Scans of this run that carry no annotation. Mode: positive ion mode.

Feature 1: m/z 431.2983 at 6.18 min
(97.085, 10), (117.977, 5), (119.048, 5), (124.999, 9), (133.067, 5), (136.932, 5), (153.030, 11), (156.066, 6), (160.096, 6), (184.073, 59), (185.078, 8), (192.091, 6), (197.067, 6), (216.989, 7), (251.223, 5), (264.113, 6), (264.195, 5), (276.995, 5), (293.166, 6), (299.159, 6), (303.209, 5), (353.180, 5), (355.254, 7), (359.182, 5), (364.737, 6), (413.044, 6), (429.327, 6), (431.299, 100)

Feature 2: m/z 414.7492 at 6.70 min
(86.097, 10), (91.056, 5), (121.103, 4), (124.998, 10), (135.031, 8), (137.045, 13), (137.133, 5), (138.045, 6), (184.073, 100), (185.073, 10), (186.082, 5), (189.161, 5), (194.187, 6), (195.198, 5), (211.078, 8), (212.086, 5), (254.865, 5), (269.009, 5), (297.165, 5), (301.150, 5), (306.203, 5), (313.268, 5), (315.153, 6), (317.139, 5), (321.265, 9), (333.153, 7), (376.163, 5), (407.202, 5)

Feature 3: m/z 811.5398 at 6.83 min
(170.188, 2), (184.073, 39), (185.076, 3), (204.087, 2), (242.210, 3), (264.126, 2), (268.060, 2), (326.378, 2), (363.038, 2), (370.375, 2), (422.235, 2), (455.235, 2), (471.262, 2), (475.286, 2), (505.881, 2), (546.276, 2), (552.316, 2), (572.291, 2), (572.321, 2), (633.359, 2), (633.411, 2), (662.661, 2), (675.882, 2), (677.741, 3), (685.192, 2), (755.022, 2), (767.536, 2), (811.539, 100)

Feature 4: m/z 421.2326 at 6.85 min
(80.950, 3), (86.096, 5), (115.080, 4), (128.070, 3), (136.060, 3), (136.932, 3), (137.043, 5), (141.088, 6), (146.982, 62), (152.055, 3), (162.949, 3), (176.115, 3), (184.072, 21), (203.045, 4), (204.049, 4), (221.055, 43), (221.128, 4), (247.066, 4), (279.129, 4), (289.972, 3), (303.120, 3), (321.144, 44), (322.149, 11), (323.147, 7), (339.156, 3), (340.151, 4), (347.166, 4), (421.231, 100)

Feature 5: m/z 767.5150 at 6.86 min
(145.049, 2), (146.988, 2), (158.003, 2), (181.160, 2), (184.072, 11), (192.002, 2), (195.007, 2), (201.059, 2), (203.046, 2), (249.070, 2), (255.029, 2), (264.267, 2), (265.274, 2), (268.004, 2), (293.225, 2), (382.298, 2), (421.238, 3), (423.248, 2), (435.212, 2), (435.327, 2), (438.226, 2), (465.363, 2), (494.844, 2), (524.288, 2), (553.268, 2), (626.887, 2), (657.262, 2), (767.514, 100)

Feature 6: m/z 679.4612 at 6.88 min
(116.070, 1), (125.001, 1), (179.073, 1), (184.072, 8), (207.057, 1), (269.074, 1), (288.161, 1), (327.387, 1), (335.118, 1), (412.787, 1), (421.233, 1), (435.209, 1), (436.109, 1), (538.519, 1), (677.889, 1), (679.461, 100)

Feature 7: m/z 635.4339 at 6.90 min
(184.073, 2), (313.270, 1), (365.143, 1), (635.433, 100)

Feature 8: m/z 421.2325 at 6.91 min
(81.074, 5), (98.100, 6), (110.104, 5), (121.034, 6), (137.047, 12), (141.089, 8), (146.981, 80), (153.044, 5), (155.078, 5), (167.017, 5), (170.086, 5), (172.099, 12), (184.072, 39), (195.117, 7), (203.047, 12), (215.144, 5), (221.054, 39), (223.057, 8), (263.239, 6), (291.115, 5), (301.174, 6), (317.162, 5), (321.143, 90), (322.143, 9), (338.244, 5), (351.188, 5), (394.094, 5), (421.234, 100)

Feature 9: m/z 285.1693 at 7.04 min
(93.048, 2), (104.984, 9), (109.065, 3), (112.088, 2), (118.998, 12), (121.013, 100), (122.015, 12), (122.993, 2), (123.010, 9), (137.009, 40), (138.009, 7), (138.990, 2), (139.006, 3), (140.022, 2), (148.059, 2), (153.002, 3), (175.065, 3), (191.113, 2), (203.090, 9), (268.099, 2)

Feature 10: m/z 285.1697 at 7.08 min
(70.066, 6), (97.065, 7), (118.998, 12), (121.014, 100), (121.099, 6), (122.016, 9), (127.074, 8), (137.008, 58), (139.014, 5), (144.090, 5), (153.004, 12), (175.014, 5), (185.119, 5), (186.050, 6), (186.088, 6), (188.074, 6), (195.139, 6), (197.079, 6), (197.127, 5), (203.098, 6), (224.237, 7), (227.113, 6)

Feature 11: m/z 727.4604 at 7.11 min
(184.076, 2), (727.462, 100)

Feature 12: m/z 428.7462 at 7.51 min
(86.094, 6), (124.999, 11), (136.062, 9), (137.045, 44), (137.096, 6), (141.055, 10), (166.061, 11), (168.078, 10), (172.087, 7), (182.095, 7), (184.073, 100), (185.076, 16), (211.083, 11), (311.294, 37), (312.299, 9), (317.204, 7), (321.211, 8), (327.073, 10), (350.283, 8), (354.312, 11), (355.319, 10), (362.157, 6), (364.300, 7), (365.306, 9), (366.296, 6), (410.313, 17), (411.301, 9), (413.267, 7)

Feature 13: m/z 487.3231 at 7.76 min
(109.100, 3), (116.034, 3), (133.098, 3), (153.093, 5), (171.101, 3), (172.005, 3), (184.072, 17), (195.068, 3), (213.110, 3), (227.094, 3), (236.855, 3), (241.077, 3), (279.121, 3), (303.710, 4), (319.688, 3), (334.118, 3), (367.681, 3), (383.165, 4), (422.834, 4), (435.317, 3), (435.820, 3), (436.329, 4), (441.345, 3), (465.269, 3), (469.489, 3), (487.323, 100)

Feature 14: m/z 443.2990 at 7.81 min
(95.085, 3), (108.044, 2), (117.057, 2), (131.066, 2), (137.045, 5), (137.059, 4), (138.061, 2), (146.063, 4), (147.114, 2), (158.096, 4), (162.945, 2), (168.079, 6), (184.073, 16), (214.934, 3), (220.042, 2), (223.100, 3), (311.293, 7), (317.355, 3), (355.322, 3), (356.144, 2), (368.331, 3), (371.285, 2), (378.322, 4), (399.271, 2), (424.321, 5), (425.322, 5), (440.327, 2), (443.298, 100)

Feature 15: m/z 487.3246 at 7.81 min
(83.085, 5), (84.084, 7), (109.100, 5), (125.001, 6), (130.065, 6), (139.016, 9), (139.032, 6), (155.086, 6), (165.094, 6), (175.109, 6), (179.107, 5), (181.087, 9), (184.072, 15), (203.129, 6), (233.066, 6), (279.156, 6), (287.148, 6), (305.154, 6), (355.277, 5), (373.734, 5), (375.284, 6), (383.416, 5), (393.229, 6), (414.270, 6), (423.180, 6), (435.829, 9), (471.302, 7), (487.326, 100)

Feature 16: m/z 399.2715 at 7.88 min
(64.977, 2), (86.096, 3), (111.042, 2), (116.073, 2), (133.025, 2), (136.062, 2), (137.062, 2), (159.114, 2), (163.161, 2), (164.074, 3), (167.077, 2), (183.079, 2), (184.047, 2), (184.073, 6), (207.061, 2), (235.244, 3), (239.182, 2), (240.184, 2), (256.814, 2), (259.128, 2), (294.064, 3), (311.294, 4), (317.212, 2), (338.382, 2), (348.241, 2), (352.360, 2), (354.269, 2), (399.272, 100)

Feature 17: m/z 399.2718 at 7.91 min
(81.035, 4), (97.064, 4), (101.096, 4), (107.026, 4), (109.062, 3), (111.046, 4), (121.035, 4), (147.083, 4), (156.986, 6), (168.149, 5), (184.073, 11), (219.137, 4), (247.239, 4), (264.266, 8), (303.787, 3), (309.150, 4), (313.132, 4), (343.233, 4), (363.050, 5), (399.273, 100)

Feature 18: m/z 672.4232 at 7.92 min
(100.079, 9), (109.098, 6), (125.001, 11), (146.983, 39), (155.105, 8), (156.104, 6), (164.006, 12), (184.073, 100), (205.092, 6), (264.272, 8), (313.161, 7), (407.345, 6), (409.191, 6), (467.382, 7), (489.353, 79), (490.362, 37), (491.367, 12), (492.368, 7), (533.376, 25), (577.517, 6), (613.345, 68), (614.351, 18), (615.369, 8), (631.354, 14), (632.367, 9), (633.387, 7), (633.631, 7), (672.429, 51)

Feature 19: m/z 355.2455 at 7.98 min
(84.084, 6), (99.063, 5), (121.101, 7), (123.079, 4), (132.099, 6), (140.071, 8), (147.057, 5), (184.073, 8), (212.924, 5), (263.229, 5), (309.244, 5), (355.247, 100)

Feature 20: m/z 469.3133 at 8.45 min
(101.096, 4), (107.078, 4), (123.044, 5), (132.104, 4), (138.067, 4), (140.906, 4), (150.102, 3), (163.150, 4), (180.100, 5), (184.074, 8), (211.179, 4), (243.140, 4), (249.057, 4), (251.053, 5), (277.254, 4), (313.273, 4), (354.313, 3), (365.308, 3), (378.204, 6), (414.282, 4), (425.239, 3), (428.312, 3), (459.216, 3), (467.306, 4), (469.314, 100)

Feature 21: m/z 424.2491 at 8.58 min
(83.050, 3), (109.069, 3), (120.070, 3), (136.064, 2), (149.023, 6), (156.080, 2), (171.117, 2), (182.895, 2), (184.075, 2), (208.132, 2), (211.101, 48), (212.104, 7), (239.092, 10), (244.263, 2), (267.089, 26), (268.096, 4), (284.330, 3), (312.119, 4), (323.179, 3), (362.256, 2), (377.297, 4), (378.208, 100), (378.292, 3), (379.212, 37), (381.929, 2), (387.348, 3), (393.001, 2), (424.247, 5)

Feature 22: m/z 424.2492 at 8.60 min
(109.101, 4), (136.116, 5), (149.025, 15), (149.134, 6), (167.107, 5), (184.075, 4), (185.073, 8), (195.068, 5), (209.080, 5), (211.099, 52), (212.100, 4), (223.027, 4), (226.132, 5), (227.096, 4), (229.148, 4), (241.045, 6), (267.092, 15), (268.094, 8), (284.335, 4), (287.065, 4), (300.161, 4), (307.151, 4), (315.120, 11), (351.212, 4), (378.205, 100), (379.207, 27), (380.212, 5), (405.333, 4)

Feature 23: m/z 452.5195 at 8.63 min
(95.086, 1), (137.046, 3), (139.036, 1), (168.080, 4), (182.098, 1), (184.072, 5), (184.206, 5), (192.102, 1), (195.107, 1), (209.079, 1), (215.086, 1), (233.191, 1), (251.048, 6), (264.264, 1), (273.027, 1), (287.238, 1), (310.347, 5), (311.343, 1), (312.360, 11), (313.367, 2), (333.217, 1), (371.154, 3), (378.317, 2), (418.371, 1), (438.338, 4), (450.373, 2), (452.518, 100)

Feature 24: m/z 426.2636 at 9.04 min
(104.112, 5), (110.071, 5), (123.042, 5), (156.176, 4), (157.098, 5), (161.096, 5), (177.129, 5), (193.051, 5), (195.064, 4), (197.079, 5), (201.151, 5), (211.095, 4), (221.033, 4), (235.128, 4), (237.112, 4), (245.044, 4), (251.089, 5), (261.156, 4), (268.100, 4), (284.107, 4), (341.357, 5), (380.224, 100), (381.231, 30), (382.229, 6), (385.105, 4), (385.182, 7), (424.234, 4), (424.493, 12)

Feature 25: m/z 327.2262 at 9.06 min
(84.087, 38), (85.099, 26), (98.984, 32), (121.015, 23), (155.029, 24), (163.108, 24), (186.222, 100), (189.051, 21), (275.130, 26), (282.285, 26), (295.105, 22), (327.223, 90)

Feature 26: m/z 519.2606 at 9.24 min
(87.103, 3), (95.048, 5), (130.089, 3), (140.068, 4), (142.935, 3), (171.115, 3), (185.097, 3), (251.141, 3), (267.277, 3), (323.190, 3), (364.176, 11), (373.183, 3), (382.304, 3), (387.202, 3), (405.806, 3), (420.240, 4), (459.351, 3), (479.031, 3), (481.356, 4), (517.213, 5), (517.340, 4), (519.262, 100)

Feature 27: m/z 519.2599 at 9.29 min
(121.065, 3), (123.041, 3), (163.007, 5), (184.074, 6), (185.076, 3), (207.099, 3), (217.116, 4), (251.046, 3), (274.181, 4), (277.139, 3), (283.192, 3), (304.157, 3), (315.082, 4), (327.723, 6), (351.147, 3), (358.978, 4), (364.173, 9), (381.304, 3), (448.342, 3), (457.363, 3), (464.316, 4), (479.269, 14), (480.266, 4), (517.336, 3), (517.382, 4), (519.262, 100)

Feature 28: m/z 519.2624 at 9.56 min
(124.049, 3), (130.069, 3), (141.058, 3), (147.081, 3), (160.090, 2), (173.094, 3), (177.117, 3), (197.070, 2), (198.083, 2), (202.965, 2), (209.123, 2), (221.113, 3), (237.119, 3), (252.050, 2), (276.139, 3), (307.111, 3), (323.088, 3), (363.166, 5), (404.310, 3), (445.400, 2), (461.359, 2), (476.289, 2), (517.385, 3), (519.261, 100)

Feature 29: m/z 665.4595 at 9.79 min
(136.059, 3), (171.099, 3), (184.076, 4), (211.097, 3), (227.125, 5), (252.268, 9), (253.271, 3), (264.268, 41), (265.270, 6), (282.281, 4), (283.283, 3), (384.386, 2), (409.217, 12), (439.203, 4), (455.373, 2), (477.358, 9), (495.267, 3), (505.353, 4), (506.350, 2), (608.410, 3), (618.621, 4), (619.615, 3), (648.634, 4), (650.646, 3), (663.332, 4), (663.364, 3), (663.449, 3), (665.460, 100)

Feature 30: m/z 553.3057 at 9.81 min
(95.082, 2), (123.040, 2), (233.143, 2), (236.125, 3), (237.109, 3), (264.268, 9), (265.273, 2), (278.286, 2), (307.110, 12), (363.173, 17), (391.285, 2), (413.267, 3), (417.251, 2), (419.233, 9), (421.247, 2), (475.296, 2), (476.303, 2), (495.259, 2), (510.272, 2), (511.292, 2), (512.301, 2), (513.305, 4), (550.630, 6), (551.243, 3), (551.367, 3), (551.398, 13), (551.634, 30), (553.306, 100)

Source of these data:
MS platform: impact
Preparation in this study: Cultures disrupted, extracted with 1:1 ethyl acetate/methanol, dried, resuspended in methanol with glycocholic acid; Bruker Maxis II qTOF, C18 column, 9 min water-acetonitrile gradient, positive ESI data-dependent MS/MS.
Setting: static 24-well plate, 37 C
Run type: medium control
Time: 72 h
Medium: Cordwell artificial sputum medium
Study: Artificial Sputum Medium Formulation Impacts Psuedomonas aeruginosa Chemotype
